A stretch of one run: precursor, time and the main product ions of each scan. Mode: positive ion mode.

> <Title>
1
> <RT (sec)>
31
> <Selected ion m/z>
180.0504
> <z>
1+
Ion m/z|Int.
113.0444|5
129.0394|7
131.0551|100
147.0503|4
149.0657|70
154.0710|32
157.0343|17
162.0911|14
172.0815|22
175.0448|63
END

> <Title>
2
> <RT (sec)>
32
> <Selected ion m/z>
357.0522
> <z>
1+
Ion m/z|Int.
145.0169|4
163.0275|14
189.0430|15
207.0537|27
233.0694|46
251.0798|22
274.9406|5
277.0955|100
357.0522|76
END

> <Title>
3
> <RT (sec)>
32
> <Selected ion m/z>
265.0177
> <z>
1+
Ion m/z|Int.
84.9597|44
98.9752|95
110.9751|37
116.9857|36
120.0806|16
128.9855|48
144.9806|40
146.9962|24
158.9963|38
162.9913|38
165.0064|16
170.9962|80
174.9912|15
177.0067|23
189.0067|43
190.9881|15
191.0225|17
192.9859|15
200.9728|18
218.9834|100
237.0280|39
255.0397|75
END

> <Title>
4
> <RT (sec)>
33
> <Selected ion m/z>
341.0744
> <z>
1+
Ion m/z|Int.
147.0498|9
191.0761|14
217.0917|24
261.1174|100
341.0751|25
END

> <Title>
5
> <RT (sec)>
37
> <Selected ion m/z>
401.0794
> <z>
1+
Ion m/z|Int.
163.0275|8
189.0429|10
207.0535|19
233.0693|34
251.0798|17
259.0851|4
277.0954|49
321.1214|100
401.0781|94
END

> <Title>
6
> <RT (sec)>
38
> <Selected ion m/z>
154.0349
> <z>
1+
Ion m/z|Int.
100.0242|12
109.9585|25
112.9666|8
113.0081|19
131.0187|100
131.0550|5
136.0240|6
149.0293|19
154.0347|50
END

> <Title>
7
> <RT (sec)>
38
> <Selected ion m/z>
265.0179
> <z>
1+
Ion m/z|Int.
84.9596|12
98.9753|10
110.9753|5
128.9855|6
144.9805|8
146.9964|7
158.9965|10
162.9917|6
165.0072|8
170.9965|12
177.0066|11
189.0075|8
190.9881|13
191.0220|10
192.9862|5
200.9726|14
218.9835|100
219.0149|9
237.0265|16
247.0138|8
255.0390|13
259.9269|5
END

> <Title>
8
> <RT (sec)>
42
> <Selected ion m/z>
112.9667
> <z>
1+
Ion m/z|Int.
89.9507|100
95.0490|6
103.0246|5
107.0005|7
107.9612|11
112.9666|77
END

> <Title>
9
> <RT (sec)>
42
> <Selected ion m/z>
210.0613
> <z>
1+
Ion m/z|Int.
141.0391|4
143.0551|24
161.0656|24
166.0711|13
169.0168|4
184.0816|13
187.0274|18
187.0447|79
205.0553|100
210.0606|20
END

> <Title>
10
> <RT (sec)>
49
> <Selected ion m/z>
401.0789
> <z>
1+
Ion m/z|Int.
163.0275|6
189.0434|8
207.0536|14
233.0692|39
251.0797|17
259.0852|6
277.0956|53
321.1217|100
401.0782|84
END

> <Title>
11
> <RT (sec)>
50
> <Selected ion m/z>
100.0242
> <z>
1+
Ion m/z|Int.
77.0084|2
82.0137|22
89.0253|2
91.0227|1
98.0306|1
100.0242|100
END

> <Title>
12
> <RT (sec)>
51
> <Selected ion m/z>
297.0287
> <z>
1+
Ion m/z|Int.
84.9596|6
107.0852|4
162.9938|10
172.9783|6
190.9885|100
205.9884|12
217.0737|8
223.9992|30
227.0227|10
234.9910|14
239.0223|43
242.0097|6
245.0353|54
253.0017|27
257.0330|75
267.0172|8
269.0331|20
269.0719|5
275.0428|13
279.0558|21
285.0280|22
287.0437|10
END

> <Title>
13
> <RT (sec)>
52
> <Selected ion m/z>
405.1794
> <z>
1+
Ion m/z|Int.
199.0639|49
217.0747|75
227.0582|22
235.0853|7
245.0695|100
263.0800|12
323.1528|4
325.1132|4
341.1634|8
359.1721|7
END

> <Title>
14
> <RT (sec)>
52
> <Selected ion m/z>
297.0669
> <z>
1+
Ion m/z|Int.
107.0851|2
162.9938|3
172.9780|3
190.9884|46
205.9883|4
216.0753|2
217.0750|3
218.9832|2
223.9990|10
227.0222|5
234.9910|4
239.0224|15
245.0352|28
253.0018|10
257.0330|30
267.0182|3
269.0327|7
275.0435|5
279.0555|11
285.0276|10
287.0434|5
297.0665|100
END

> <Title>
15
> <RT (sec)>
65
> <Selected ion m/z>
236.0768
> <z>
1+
Ion m/z|Int.
84.9596|8
141.0394|5
169.0708|11
187.0811|11
195.0498|20
213.0605|100
217.9517|9
231.0713|72
END

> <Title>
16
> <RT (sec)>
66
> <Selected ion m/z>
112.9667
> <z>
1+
Ion m/z|Int.
89.9507|100
95.0491|5
95.0853|4
101.0522|8
107.0006|5
107.9612|10
112.9666|76
END

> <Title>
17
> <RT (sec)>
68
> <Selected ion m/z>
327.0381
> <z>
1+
Ion m/z|Int.
84.9596|7
235.9986|19
242.0094|13
251.0217|8
254.0093|83
257.0330|21
260.0204|6
265.0004|18
269.0326|54
272.0200|25
275.0438|15
281.1068|4
283.0122|43
287.0434|100
297.0268|15
299.0139|5
299.0455|32
305.0524|25
315.0390|30
317.0541|10
327.0374|9
END

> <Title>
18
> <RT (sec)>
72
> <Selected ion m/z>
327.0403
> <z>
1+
Ion m/z|Int.
84.9595|7
229.0367|7
235.9990|13
242.0085|10
247.1161|7
251.0220|11
254.0093|80
257.0320|14
265.0008|17
269.0327|52
272.0204|25
275.0436|10
283.0122|36
287.0431|100
297.0280|13
299.0162|6
299.0464|59
305.0550|20
315.0388|29
317.0204|9
317.0540|11
327.0398|18
END

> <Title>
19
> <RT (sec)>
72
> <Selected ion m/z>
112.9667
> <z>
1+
Ion m/z|Int.
89.9507|100
95.0490|5
107.0007|6
107.9613|11
112.9666|78
END

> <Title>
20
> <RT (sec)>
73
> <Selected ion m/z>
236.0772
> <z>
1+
Ion m/z|Int.
84.9597|6
169.0706|12
187.0811|11
195.0497|20
213.0605|100
217.9518|4
231.0712|79
236.0753|5
END

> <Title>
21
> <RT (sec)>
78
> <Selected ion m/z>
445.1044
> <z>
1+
Ion m/z|Int.
163.0271|5
189.0434|7
207.0533|12
219.0178|10
232.9278|5
233.0695|21
237.0281|9
251.0803|11
259.0848|4
277.0954|23
303.1109|4
321.1209|20
365.1482|77
399.0965|5
445.1046|100
END

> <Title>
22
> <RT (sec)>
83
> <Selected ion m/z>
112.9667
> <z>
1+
Ion m/z|Int.
89.9507|100
95.0492|4
107.9612|11
112.9666|76
END

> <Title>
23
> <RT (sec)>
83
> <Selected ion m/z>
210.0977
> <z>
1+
Ion m/z|Int.
129.0395|16
133.0344|8
143.0553|11
145.0344|4
147.0499|7
159.0492|7
161.0654|10
169.0707|38
187.0812|100
205.0554|4
210.0965|25
END

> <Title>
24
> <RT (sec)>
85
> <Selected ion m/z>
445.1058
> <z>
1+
Ion m/z|Int.
163.0277|7
189.0429|6
207.0534|12
232.9287|4
233.0694|26
251.0798|14
259.0843|5
265.0003|4
277.0953|29
287.0429|10
297.0270|5
321.1221|22
343.0330|7
365.1482|84
445.1048|100
END

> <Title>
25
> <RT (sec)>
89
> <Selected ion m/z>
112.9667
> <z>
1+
Ion m/z|Int.
89.9507|100
107.9612|9
112.9666|74
END

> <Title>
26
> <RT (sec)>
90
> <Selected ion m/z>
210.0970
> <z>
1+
Ion m/z|Int.
103.0239|8
115.0238|5
129.0394|12
133.0344|42
143.0554|12
145.0342|4
147.0499|8
151.0449|17
159.0500|14
161.0657|16
169.0707|41
184.0813|10
187.0452|5
187.0812|100
202.0920|6
205.0555|28
210.0970|25
END

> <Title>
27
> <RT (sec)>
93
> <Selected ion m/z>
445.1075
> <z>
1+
Ion m/z|Int.
181.0495|7
189.0427|5
207.0529|12
232.9274|5
233.0689|22
250.9379|4
251.0795|9
259.0824|4
277.0950|23
283.0112|4
287.0428|8
297.0279|5
311.0424|4
321.1221|23
332.9810|5
343.0337|5
365.1476|75
445.1042|100
END

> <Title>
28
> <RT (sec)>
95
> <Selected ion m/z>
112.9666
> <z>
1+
Ion m/z|Int.
89.9507|100
107.9612|11
112.9665|76
END

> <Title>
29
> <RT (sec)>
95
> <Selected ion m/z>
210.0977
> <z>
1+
Ion m/z|Int.
129.0391|14
133.0344|23
143.0551|12
147.0499|5
151.0443|6
159.0500|7
161.0657|11
169.0707|39
184.0819|7
187.0272|5
187.0811|100
205.0552|14
210.0964|24
END

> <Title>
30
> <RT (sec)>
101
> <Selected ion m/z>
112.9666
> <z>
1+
Ion m/z|Int.
89.9507|100
107.0008|4
107.9612|11
112.9666|75
END

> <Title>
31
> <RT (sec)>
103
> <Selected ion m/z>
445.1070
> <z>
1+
Ion m/z|Int.
163.0271|3
189.0428|4
207.0532|8
232.9285|3
233.0695|19
251.0787|11
259.0839|4
277.0954|22
287.0454|3
321.1216|26
365.1476|65
445.1040|100
END

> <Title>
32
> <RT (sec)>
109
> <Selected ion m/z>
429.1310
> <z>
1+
Ion m/z|Int.
147.0502|4
191.0753|12
217.0915|18
261.1170|22
305.1433|19
349.1701|100
429.1274|44
END

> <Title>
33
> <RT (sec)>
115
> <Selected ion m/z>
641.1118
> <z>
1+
Ion m/z|Int.
129.8947|2
139.9234|3
172.0823|2
283.1139|3
287.1449|4
347.1579|3
401.2120|15
433.1121|3
521.1618|34
558.8707|3
586.0189|3
641.1117|100
END

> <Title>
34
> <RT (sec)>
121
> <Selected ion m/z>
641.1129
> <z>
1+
Ion m/z|Int.
164.9200|3
239.0854|2
401.2135|11
415.1934|1
433.1100|2
477.1409|2
521.1620|32
561.1582|2
576.2153|1
641.1121|100
END

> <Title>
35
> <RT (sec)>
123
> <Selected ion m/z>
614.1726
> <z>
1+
Ion m/z|Int.
349.1689|6
393.1960|12
437.2266|100
454.2069|5
517.1788|90
534.1583|8
END

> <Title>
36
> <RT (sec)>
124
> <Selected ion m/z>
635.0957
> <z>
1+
Ion m/z|Int.
163.0273|6
189.0443|3
207.0537|9
233.0695|14
251.0798|7
255.0512|9
259.0857|3
277.0950|11
287.1473|6
303.1118|2
308.9939|2
321.1216|2
335.0092|8
347.1386|2
391.1616|3
435.1891|8
467.0852|2
511.1119|9
515.1467|10
538.1494|2
555.1382|38
635.0951|100
END

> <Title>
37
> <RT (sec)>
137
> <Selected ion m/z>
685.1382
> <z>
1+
Ion m/z|Int.
164.9203|2
239.0867|2
389.0845|1
445.2397|11
477.1392|3
521.1639|2
565.1900|30
685.1388|100
END

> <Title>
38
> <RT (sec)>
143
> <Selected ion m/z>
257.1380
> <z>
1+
Ion m/z|Int.
91.0541|12
93.0697|13
95.0854|14
99.0437|34
101.0595|14
105.0696|20
109.0648|13
111.0802|13
119.0854|41
123.0438|14
133.0647|59
137.0230|13
137.0596|100
137.0959|41
147.0802|16
153.0908|14
165.0906|51
179.0338|15
193.0857|38
199.0966|14
239.0919|15
257.1348|59
END

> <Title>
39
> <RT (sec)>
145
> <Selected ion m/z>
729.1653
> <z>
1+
Ion m/z|Int.
445.2404|2
489.2662|10
521.1680|1
565.1949|2
609.2153|30
729.1645|100
END

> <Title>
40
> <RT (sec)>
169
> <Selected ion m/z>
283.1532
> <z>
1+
Ion m/z|Int.
93.0698|25
95.0490|42
95.0854|23
99.0438|60
107.0853|26
109.0645|38
111.0802|47
123.0428|29
123.0800|35
125.0957|28
151.0751|27
155.0701|31
159.1165|24
161.0957|24
165.0909|26
189.0901|24
205.1220|35
207.1013|31
225.1115|88
247.1324|37
265.1425|93
283.1515|100
END

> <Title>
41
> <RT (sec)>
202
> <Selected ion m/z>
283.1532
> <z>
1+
Ion m/z|Int.
81.0699|7
93.0697|13
95.0854|15
97.0647|8
99.0439|38
101.0595|21
107.0853|11
109.0646|9
119.0854|8
121.1009|9
135.1166|22
137.0958|11
145.1009|17
163.1114|35
181.1218|7
187.1114|7
205.1219|33
223.1324|36
227.1276|22
247.1325|30
265.1429|49
283.1511|100
END

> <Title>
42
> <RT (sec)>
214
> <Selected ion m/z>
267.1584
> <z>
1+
Ion m/z|Int.
81.0699|22
93.0698|30
95.0854|27
97.0646|24
99.0438|30
107.0853|27
109.0645|27
111.0801|24
121.0394|23
121.0645|22
121.1009|29
123.0801|23
133.1008|21
163.1117|21
181.1214|24
189.1270|31
191.1063|22
209.1165|41
231.1376|31
249.1210|30
249.1468|36
267.1557|100
END

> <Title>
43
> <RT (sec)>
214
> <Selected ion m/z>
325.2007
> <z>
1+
Ion m/z|Int.
81.0699|21
95.0489|25
95.0853|23
97.0646|23
99.0439|35
107.0853|26
109.0646|24
119.0852|21
123.0804|28
125.0593|19
125.0960|26
127.1114|19
133.1010|20
135.0802|28
149.0957|21
161.0955|22
163.1116|19
167.0698|56
193.1219|19
289.1790|34
307.1896|31
325.1984|100
END

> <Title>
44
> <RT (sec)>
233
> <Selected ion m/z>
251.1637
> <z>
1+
Ion m/z|Int.
81.0699|22
85.0647|18
93.0698|40
95.0854|26
99.0439|44
105.0698|22
107.0853|24
109.0647|40
111.0802|18
123.0803|37
125.0959|20
133.1010|36
135.0803|29
145.1009|19
147.1165|20
149.0960|18
151.1115|30
157.1010|17
175.1115|49
191.1428|19
233.1532|38
251.1621|100
END

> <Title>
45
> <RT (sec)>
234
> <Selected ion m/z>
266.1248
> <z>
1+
Ion m/z|Int.
197.0654|29
215.0760|49
225.0969|6
233.0866|21
243.1075|100
259.0851|6
261.1180|60
266.1229|5
END

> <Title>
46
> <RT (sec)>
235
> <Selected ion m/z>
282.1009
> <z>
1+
Ion m/z|Int.
195.0323|6
213.0431|23
213.0966|6
227.0583|7
231.0541|26
241.0734|10
241.1109|10
259.0845|100
259.1213|14
277.0955|36
277.1313|16
END

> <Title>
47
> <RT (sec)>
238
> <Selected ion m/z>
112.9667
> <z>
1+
Ion m/z|Int.
89.9507|100
107.9612|10
112.9665|73
END

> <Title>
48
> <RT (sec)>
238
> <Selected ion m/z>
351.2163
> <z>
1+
Ion m/z|Int.
93.0697|58
95.0853|39
99.0438|100
101.0595|37
107.0853|61
109.0646|39
111.0803|38
123.0802|47
125.0595|36
125.0959|86
147.1164|41
149.0957|65
165.0908|48
167.1064|35
183.1013|72
189.1267|35
205.1222|44
209.1168|87
293.1737|74
315.1953|48
333.2072|73
351.2136|100
END

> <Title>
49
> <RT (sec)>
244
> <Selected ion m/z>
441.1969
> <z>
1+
Ion m/z|Int.
175.0964|3
197.0632|5
211.0802|12
213.1117|17
215.0760|53
223.0806|3
227.1275|12
229.0918|70
233.0866|39
237.0969|3
241.0920|7
247.1022|56
253.0904|9
255.1068|5
267.1051|7
271.1022|54
285.1177|65
289.1137|3
367.1591|27
385.1700|43
423.1860|6
441.1974|100
END

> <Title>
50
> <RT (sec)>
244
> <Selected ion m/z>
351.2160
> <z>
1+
Ion m/z|Int.
93.0697|39
95.0854|35
99.0439|66
101.0596|34
107.0854|51
109.0645|30
111.0802|39
123.0803|42
125.0594|30
125.0959|100
135.0801|28
149.0959|45
167.1062|42
183.1013|30
189.1272|43
205.1220|51
209.1168|44
223.1327|39
293.1750|32
315.1954|39
333.2065|72
351.2136|89
END

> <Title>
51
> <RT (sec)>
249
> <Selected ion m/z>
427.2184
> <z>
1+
Ion m/z|Int.
201.0966|10
211.0806|15
219.1075|11
229.0918|77
243.1076|5
247.1024|63
255.1070|5
257.1228|5
267.1068|12
285.1177|100
353.1801|5
371.1909|23
409.2071|6
427.2212|88
END

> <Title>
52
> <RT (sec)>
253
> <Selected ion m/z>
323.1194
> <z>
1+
Ion m/z|Int.
136.9212|11
154.9318|35
172.9424|100
190.9529|73
214.9553|5
237.9711|11
323.1193|15
END

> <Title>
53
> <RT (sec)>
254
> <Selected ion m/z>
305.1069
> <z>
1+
Ion m/z|Int.
136.9212|20
154.9318|43
172.9424|100
190.9528|78
END

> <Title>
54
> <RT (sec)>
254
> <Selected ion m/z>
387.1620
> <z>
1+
Ion m/z|Int.
136.9212|12
154.9319|29
172.9425|50
190.9529|24
323.1194|33
341.1300|100
359.1405|9
END

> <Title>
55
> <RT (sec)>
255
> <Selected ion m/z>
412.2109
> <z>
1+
Ion m/z|Int.
77.0084|18
82.0137|7
95.0187|5
100.0241|16
121.9576|4
156.9649|11
174.9754|15
179.9807|32
197.9912|26
325.1522|10
343.1629|100
348.1680|5
366.1788|27
END

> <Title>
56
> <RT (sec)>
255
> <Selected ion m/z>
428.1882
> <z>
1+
Ion m/z|Int.
136.9212|16
154.9319|39
172.9425|76
190.9529|48
323.1193|28
341.1299|100
359.1404|10
END

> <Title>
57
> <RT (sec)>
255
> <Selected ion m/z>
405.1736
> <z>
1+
Ion m/z|Int.
97.9912|26
116.0017|38
134.0122|27
136.9214|19
154.9318|50
172.9425|94
190.9529|54
195.9584|13
213.9689|76
231.9795|31
305.1082|4
323.1194|32
341.1299|100
359.1408|12
364.1458|25
382.1566|27
END

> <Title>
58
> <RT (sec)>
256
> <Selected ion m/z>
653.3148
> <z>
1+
Ion m/z|Int.
136.9208|11
154.9317|30
172.9424|70
177.9481|5
190.9529|40
195.9584|39
213.9689|24
323.1191|34
341.1299|100
359.1398|10
364.1468|8
491.3054|4
END

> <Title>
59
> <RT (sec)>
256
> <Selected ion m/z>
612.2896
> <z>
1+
Ion m/z|Int.
85.1012|5
136.9211|14
154.9318|44
172.9424|100
177.9478|5
190.9528|62
195.9583|52
213.9688|34
323.1192|36
341.1299|100
359.1404|13
364.1463|5
END

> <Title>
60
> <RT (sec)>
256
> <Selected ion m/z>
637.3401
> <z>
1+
Ion m/z|Int.
77.0085|5
100.0241|8
156.9648|6
174.9753|6
179.9808|100
197.9913|94
343.1629|49
366.1786|13
END

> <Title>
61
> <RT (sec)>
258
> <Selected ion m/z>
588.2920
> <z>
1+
Ion m/z|Int.
85.1011|10
136.9212|10
154.9319|32
171.9581|8
172.9424|100
189.9685|6
190.9528|80
271.0321|20
299.0638|22
323.1192|34
341.1299|88
359.1402|18
END

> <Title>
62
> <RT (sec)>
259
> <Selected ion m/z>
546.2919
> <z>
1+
Ion m/z|Int.
229.0918|10
247.1023|5
257.1229|100
275.1335|67
337.0794|9
355.0905|13
523.2769|6
END

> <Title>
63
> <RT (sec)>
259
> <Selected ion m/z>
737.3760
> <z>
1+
Ion m/z|Int.
227.0586|12
241.0744|5
245.0692|41
263.0796|21
273.1006|11
283.0845|12
301.0951|36
319.1060|6
471.1878|100
END

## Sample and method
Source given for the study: Homo sapiens
Mass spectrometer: Q Exactive
Study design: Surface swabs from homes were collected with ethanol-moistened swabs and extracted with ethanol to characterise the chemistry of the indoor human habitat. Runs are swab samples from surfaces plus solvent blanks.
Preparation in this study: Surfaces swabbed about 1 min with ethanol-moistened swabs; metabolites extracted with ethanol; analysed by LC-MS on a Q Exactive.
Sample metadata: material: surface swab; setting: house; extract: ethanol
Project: Homechem LCMS data
